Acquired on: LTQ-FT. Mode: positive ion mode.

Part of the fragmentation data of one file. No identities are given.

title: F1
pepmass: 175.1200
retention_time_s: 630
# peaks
- Mz 59.9141 | I 204
- Mz 112.0021 | I 66
- Mz 114.0660 | I 42
- Mz 115.9625 | I 466
- Mz 130.0275 | I 406
- Mz 140.0339 | I 67
- Mz 157.0211 | I 821
- Mz 158.0662 | I 1000
$$$$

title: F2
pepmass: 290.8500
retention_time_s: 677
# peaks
- Mz 206.7985 | I 1000
$$$$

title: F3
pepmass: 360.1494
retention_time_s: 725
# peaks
- Mz 179.9916 | I 79
- Mz 288.8223 | I 88
- Mz 324.9022 | I 1000
- Mz 342.1475 | I 141
- Mz 342.9269 | I 439
$$$$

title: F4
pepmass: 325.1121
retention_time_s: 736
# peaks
- Mz 144.8755 | I 54
- Mz 162.8601 | I 89
- Mz 252.9670 | I 69
- Mz 258.7562 | I 145
- Mz 270.9626 | I 236
- Mz 288.1989 | I 123
- Mz 288.8879 | I 1000
- Mz 307.0665 | I 63
$$$$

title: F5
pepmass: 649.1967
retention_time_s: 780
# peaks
- Mz 307.1428 | I 121
- Mz 342.9491 | I 82
- Mz 477.9827 | I 227
- Mz 613.1837 | I 1000
$$$$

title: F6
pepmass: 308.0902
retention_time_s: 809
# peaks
- Mz 162.0183 | I 79
- Mz 162.9518 | I 66
- Mz 163.9380 | I 216
- Mz 178.9808 | I 302
- Mz 180.0260 | I 261
- Mz 180.9606 | I 1000
- Mz 234.0562 | I 58
- Mz 235.0749 | I 203
- Mz 292.1414 | I 88
$$$$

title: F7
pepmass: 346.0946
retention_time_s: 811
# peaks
- Mz 225.0072 | I 1000
- Mz 328.0851 | I 688
$$$$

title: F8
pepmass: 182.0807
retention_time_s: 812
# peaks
- Mz 136.0346 | I 177
- Mz 164.9509 | I 1000
$$$$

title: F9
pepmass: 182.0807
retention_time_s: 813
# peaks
- Mz 136.0799 | I 177
- Mz 164.9474 | I 1000
$$$$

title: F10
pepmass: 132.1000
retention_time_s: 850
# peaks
- Mz 85.9287 | I 1000
$$$$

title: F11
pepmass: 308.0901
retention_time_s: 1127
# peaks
- Mz 161.9587 | I 79
- Mz 162.9634 | I 66
- Mz 164.0099 | I 197
- Mz 179.0509 | I 326
- Mz 180.0237 | I 294
- Mz 181.0570 | I 1000
- Mz 234.0911 | I 92
- Mz 235.0623 | I 196
- Mz 292.1246 | I 96
$$$$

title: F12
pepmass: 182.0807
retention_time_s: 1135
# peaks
- Mz 136.0420 | I 174
- Mz 164.9583 | I 1000
$$$$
